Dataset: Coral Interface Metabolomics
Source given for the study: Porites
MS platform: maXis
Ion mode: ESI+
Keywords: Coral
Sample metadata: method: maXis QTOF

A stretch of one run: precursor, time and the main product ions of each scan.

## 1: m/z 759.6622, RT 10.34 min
490.6507 [100]
432.6931 [82]
488.6513 [71]
546.6146 [67]
548.6066 [51]
434.6873 [50]
486.6566 [40]
436.6852 [36]
254.8246 [30]
550.6033 [30]
277.2703 [28]
545.6479 [27]
256.8171 [27]
372.7353 [26]
396.3589 [26]
133.0997 [25]
374.7285 [25]
196.8657 [24]
370.7384 [24]
558.5256 [23]
362.8367 [21]
297.1862 [21]

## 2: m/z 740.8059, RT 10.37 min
367.7820 [100]
364.8222 [51]
314.7791 [33]
370.7412 [32]
369.7773 [30]
365.7867 [30]
316.7736 [29]
420.7882 [29]
372.7344 [29]
258.8169 [27]
418.7798 [27]
256.8212 [24]
422.7769 [23]
425.7418 [18]
366.8197 [18]
173.0766 [16]
266.2972 [16]
362.8288 [16]
475.7737 [16]
360.8315 [16]
202.0865 [15]
473.7888 [15]

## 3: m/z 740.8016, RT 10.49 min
367.7795 [100]
370.7429 [66]
365.7816 [47]
364.8208 [36]
369.7760 [32]
258.8143 [32]
422.7855 [32]
312.7819 [30]
314.7789 [30]
254.8250 [27]
222.8751 [26]
362.8229 [25]
420.7821 [25]
256.8194 [24]
164.9139 [20]
418.7821 [19]
424.7800 [18]
425.7380 [17]
280.8401 [16]
316.7745 [16]
233.0298 [14]
513.7946 [14]

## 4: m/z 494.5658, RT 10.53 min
494.5665 [100]
270.3192 [10]
270.2799 [7]
124.0402 [7]
331.2103 [7]
99.0804 [7]
365.7827 [7]
375.2607 [7]
181.1187 [6]
167.1064 [6]
264.9888 [6]
258.8177 [6]
381.0088 [6]
304.3515 [6]
231.0926 [6]
270.8620 [5]
309.1142 [5]
236.1210 [5]
315.1902 [5]
290.9663 [5]
445.9746 [5]
363.1716 [5]

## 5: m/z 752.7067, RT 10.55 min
432.6937 [100]
430.6943 [68]
434.6895 [64]
488.6551 [63]
428.6989 [49]
376.7338 [47]
374.7292 [42]
486.6579 [34]
431.7265 [32]
372.7419 [31]
436.6968 [31]
487.6889 [29]
312.7814 [27]
258.8184 [27]
254.8179 [24]
370.7404 [22]
485.6843 [22]
429.7287 [21]
540.7040 [21]
427.7423 [21]
432.7595 [19]
373.7590 [19]

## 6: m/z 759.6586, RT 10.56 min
490.6530 [100]
546.6126 [85]
548.6089 [60]
430.6954 [57]
434.6842 [41]
256.8191 [40]
432.6916 [38]
428.6973 [32]
312.7794 [28]
550.6115 [27]
370.7426 [26]
544.6146 [24]
541.6569 [23]
196.8553 [22]
372.7332 [21]
374.7360 [21]
314.7851 [21]
371.0935 [20]
254.8221 [18]
436.6903 [17]
486.6512 [17]
299.0637 [17]

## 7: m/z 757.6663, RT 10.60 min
488.6547 [100]
490.6505 [79]
432.6956 [66]
546.6151 [46]
434.6856 [45]
548.6121 [34]
486.6510 [32]
430.6960 [31]
256.8183 [29]
374.7381 [24]
388.7056 [23]
544.6229 [22]
198.8618 [20]
543.6633 [20]
372.7468 [20]
258.8157 [19]
314.7879 [18]
436.6879 [18]
254.8231 [17]
428.6995 [14]
436.7852 [14]
490.5691 [13]

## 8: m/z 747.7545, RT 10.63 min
430.6970 [100]
427.7375 [78]
374.7346 [62]
428.7023 [58]
372.7375 [55]
371.7762 [44]
370.7389 [42]
369.7798 [41]
425.7419 [39]
432.6901 [34]
480.7445 [31]
376.7291 [27]
483.6941 [25]
316.7768 [24]
256.8179 [23]
486.6605 [22]
430.7458 [22]
431.7234 [19]
422.7827 [19]
367.7838 [19]
426.7746 [18]
429.7307 [18]

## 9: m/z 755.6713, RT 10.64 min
432.6964 [100]
488.6562 [100]
490.6534 [81]
434.6893 [73]
430.6967 [61]
256.8179 [42]
485.7021 [37]
544.6241 [33]
428.7056 [33]
372.7406 [33]
492.6501 [26]
486.6577 [25]
546.6121 [21]
378.7325 [20]
434.7699 [19]
487.6921 [19]
312.7726 [18]
436.6886 [18]
548.6193 [16]
258.8209 [16]
374.7399 [16]
314.7803 [15]

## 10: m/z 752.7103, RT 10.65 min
430.6980 [100]
432.6952 [86]
488.6539 [76]
434.6931 [65]
485.6971 [51]
374.7343 [50]
490.6542 [48]
486.6604 [42]
376.7324 [41]
372.7397 [35]
370.7393 [31]
436.6864 [24]
428.7027 [24]
540.7053 [20]
198.8669 [19]
487.7018 [18]
429.7393 [16]
316.7747 [16]
431.7426 [15]
481.7216 [15]
258.8175 [15]
378.7289 [15]

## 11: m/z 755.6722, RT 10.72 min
488.6561 [100]
490.6546 [71]
430.6981 [46]
434.6921 [38]
254.8267 [37]
432.6948 [32]
486.6625 [31]
370.7368 [26]
544.6122 [24]
487.6989 [23]
372.7399 [23]
546.6088 [21]
436.6864 [21]
428.6999 [18]
374.7359 [17]
376.7370 [15]
378.7324 [14]
117.1059 [13]
316.7752 [12]
329.1187 [12]
523.4978 [10]
543.2845 [10]

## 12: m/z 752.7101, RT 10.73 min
430.6972 [100]
488.6536 [67]
432.6927 [64]
376.7332 [46]
434.6918 [46]
486.6557 [42]
374.7287 [37]
485.6933 [33]
428.6994 [31]
490.6539 [31]
372.7354 [29]
487.6885 [22]
436.6913 [20]
425.7463 [19]
431.7333 [19]
427.7400 [18]
256.8181 [18]
316.7873 [18]
378.7244 [18]
258.8167 [17]
312.7865 [13]
254.8199 [13]

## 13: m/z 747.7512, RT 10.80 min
372.7372 [100]
374.7339 [97]
430.6941 [89]
425.7403 [58]
432.6890 [48]
370.7412 [43]
427.7373 [42]
486.6547 [35]
429.7325 [27]
314.7817 [27]
480.7346 [26]
482.7308 [25]
428.7035 [22]
373.7706 [22]
481.7068 [21]
426.7868 [21]
371.7833 [20]
254.8241 [20]
422.7790 [19]
483.6944 [17]
367.7812 [16]
376.8013 [16]

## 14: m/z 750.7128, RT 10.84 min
430.6963 [100]
432.6961 [83]
374.7359 [56]
427.7371 [38]
488.6542 [37]
372.7382 [33]
485.6883 [30]
434.6857 [30]
428.7013 [29]
254.8201 [23]
429.7358 [23]
483.6961 [20]
486.6520 [19]
196.8678 [18]
425.7327 [18]
312.7778 [17]
370.7404 [15]
369.7771 [13]
256.8198 [12]
488.7482 [12]
339.1980 [11]
228.1188 [11]

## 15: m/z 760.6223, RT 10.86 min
548.6080 [100]
546.6151 [83]
488.6504 [70]
430.6963 [53]
254.8237 [46]
434.6928 [43]
256.8177 [38]
550.6079 [37]
372.7418 [37]
374.7301 [35]
432.6912 [30]
196.8610 [29]
544.6204 [28]
258.8181 [26]
436.6864 [22]
198.8603 [22]
492.6960 [21]
428.7030 [21]
490.7022 [20]
604.5698 [20]
319.2212 [20]
552.6469 [19]

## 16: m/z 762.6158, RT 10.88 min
548.6089 [100]
550.6066 [57]
490.6506 [57]
256.8193 [48]
546.6139 [45]
604.5640 [41]
362.8251 [39]
606.5635 [34]
430.6940 [33]
432.6948 [31]
488.6559 [29]
254.8236 [23]
258.8149 [21]
370.7426 [20]
198.8629 [20]
428.7057 [18]
374.7425 [17]
278.0161 [16]
316.7752 [16]
363.1010 [15]
544.6721 [14]
196.8639 [14]

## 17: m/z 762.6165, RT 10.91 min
548.6114 [100]
432.6886 [59]
550.6011 [59]
256.8189 [42]
430.6906 [37]
552.6030 [32]
436.6874 [29]
258.8137 [29]
434.6913 [28]
370.7406 [27]
546.6147 [25]
604.5786 [25]
254.8221 [24]
372.7427 [24]
488.6530 [24]
606.5699 [22]
374.7312 [20]
196.8608 [19]
545.6414 [19]
544.6184 [19]
335.8444 [17]
390.7099 [15]

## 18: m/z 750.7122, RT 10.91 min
430.6940 [100]
432.6914 [88]
428.7012 [46]
434.6850 [45]
374.7352 [36]
373.7812 [32]
485.6915 [25]
488.6534 [24]
427.7402 [24]
486.6534 [23]
429.7250 [22]
372.7335 [21]
256.8205 [21]
483.7039 [18]
482.7201 [16]
314.7770 [16]
478.7452 [15]
378.7298 [14]
369.7792 [13]
376.7310 [13]
370.7379 [12]
371.7726 [11]

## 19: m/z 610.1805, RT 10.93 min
355.0674 [100]
299.0598 [46]
239.0937 [43]
285.0040 [37]
221.0798 [35]
356.0677 [29]
415.0332 [19]
357.0636 [18]
240.0907 [17]
266.9976 [17]
418.9962 [17]
281.0489 [15]
286.0104 [15]
149.0450 [14]
287.0056 [14]
344.9744 [14]
401.9807 [12]
416.0394 [11]
326.9579 [10]
167.0519 [10]
222.0817 [10]
304.0266 [9]

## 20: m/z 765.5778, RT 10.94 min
550.6049 [100]
548.6061 [62]
432.6945 [57]
606.5622 [54]
256.8177 [50]
430.6986 [50]
370.7399 [46]
434.6871 [45]
80.9474 [37]
604.5657 [33]
486.6510 [32]
552.5981 [32]
488.6512 [29]
254.8206 [28]
546.6119 [27]
314.7796 [22]
374.7307 [22]
544.6027 [22]
372.7326 [20]
608.5770 [18]
196.8626 [17]
443.7123 [17]

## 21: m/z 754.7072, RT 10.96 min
488.6556 [100]
430.6974 [92]
432.6904 [81]
434.6914 [57]
490.6567 [49]
428.6988 [32]
486.6548 [29]
485.6991 [25]
254.8268 [24]
483.6955 [24]
376.7314 [23]
546.6156 [22]
372.7371 [20]
370.7352 [20]
487.6953 [19]
544.6155 [18]
436.7023 [15]
258.8159 [15]
541.6637 [14]
539.6607 [14]
256.8188 [14]
188.1053 [13]

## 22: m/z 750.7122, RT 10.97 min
430.6960 [100]
432.6924 [54]
372.7357 [49]
488.6534 [37]
428.6975 [31]
374.7330 [28]
485.6935 [26]
376.7332 [21]
486.6555 [19]
314.7787 [19]
480.7385 [19]
538.7007 [19]
254.8262 [18]
425.7421 [14]
483.6957 [14]
434.6855 [14]
487.6931 [12]
427.7360 [12]
370.7439 [11]
258.8203 [10]
482.7392 [10]
369.7750 [10]

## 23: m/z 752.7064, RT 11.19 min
430.6971 [100]
432.6925 [67]
434.6893 [67]
488.6565 [66]
374.7359 [41]
490.6566 [41]
256.8177 [38]
372.7346 [35]
485.6961 [32]
483.6999 [30]
429.7255 [27]
376.7262 [27]
370.7398 [24]
486.6576 [22]
436.6913 [20]
196.8592 [20]
481.7049 [20]
198.8583 [19]
544.6340 [16]
427.7349 [15]
539.6611 [14]
480.7615 [13]

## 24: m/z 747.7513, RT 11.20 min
372.7360 [100]
430.6954 [92]
374.7328 [74]
427.7374 [55]
428.6943 [54]
425.7426 [39]
370.7436 [36]
314.7783 [34]
432.6934 [28]
480.7411 [27]
485.6993 [25]
376.7290 [25]
426.7652 [25]
483.6952 [25]
369.7751 [22]
254.8226 [21]
430.7478 [18]
478.7444 [18]
481.6999 [17]
486.6558 [17]
300.0094 [16]
476.7496 [16]

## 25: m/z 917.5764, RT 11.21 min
551.2654 [100]
917.5746 [100]
639.2748 [61]
553.2711 [54]
552.2651 [52]
638.2702 [38]
640.2881 [36]
641.2833 [18]
258.8165 [15]
551.3315 [15]
552.3523 [14]
211.0388 [14]
98.1046 [13]
580.2692 [13]
581.1241 [13]
145.0934 [12]
549.9593 [12]
492.2725 [12]
255.1295 [11]
193.0843 [11]
490.6595 [11]
548.6143 [11]

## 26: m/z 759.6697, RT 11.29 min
490.6555 [100]
548.6140 [78]
546.6155 [61]
488.6576 [51]
430.7009 [40]
432.6935 [39]
492.6519 [38]
544.6226 [32]
550.6065 [31]
486.6584 [27]
372.7426 [23]
434.6901 [23]
254.8223 [22]
428.6975 [21]
370.7517 [17]
436.6927 [17]
362.8241 [15]
604.5598 [14]
492.7231 [13]
374.7360 [13]
258.8193 [13]
528.9808 [12]

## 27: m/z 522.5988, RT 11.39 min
522.5991 [100]
233.0265 [15]
482.2340 [13]
270.3109 [12]
283.1202 [11]
151.1457 [10]
315.1808 [10]
520.2939 [10]
454.8910 [10]
149.0949 [9]
271.3402 [9]
460.4408 [9]
256.8278 [9]
317.1709 [9]
174.0125 [9]
115.8813 [9]
198.8601 [9]
249.9328 [9]
133.0913 [8]
135.0805 [8]
175.0736 [8]
254.8238 [8]

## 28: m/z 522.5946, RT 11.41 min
522.5931 [100]
196.8640 [13]
270.3139 [13]
109.0776 [13]
45.9561 [11]
168.0450 [11]
121.0995 [11]
183.0574 [10]
173.1338 [10]
119.9602 [10]
115.0047 [10]
111.1113 [10]
125.0892 [9]
281.1113 [9]
340.1283 [9]
149.0962 [9]
204.0691 [9]
338.1295 [9]
187.1494 [9]
305.1346 [9]
172.9978 [9]
244.2215 [9]

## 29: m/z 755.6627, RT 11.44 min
488.6541 [100]
490.6526 [92]
432.6875 [83]
486.6554 [63]
434.6919 [56]
430.6951 [51]
258.8162 [28]
436.6854 [27]
428.6995 [25]
487.6811 [20]
543.6524 [19]
370.7321 [18]
546.6157 [18]
483.6951 [18]
383.7505 [17]
124.0817 [16]
485.6873 [16]
256.8202 [15]
198.8603 [13]
376.7328 [12]
383.0506 [12]
544.6288 [12]

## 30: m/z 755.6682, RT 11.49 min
432.6931 [100]
490.6520 [97]
430.6979 [94]
434.6890 [91]
488.6524 [89]
256.8192 [64]
492.6504 [60]
486.6570 [54]
372.7386 [52]
254.8206 [48]
546.6062 [44]
487.6946 [35]
544.6075 [32]
485.6940 [31]
429.7287 [28]
436.6906 [20]
428.6979 [19]
436.7281 [18]
376.7336 [18]
430.7436 [18]
374.7348 [17]
539.6627 [15]
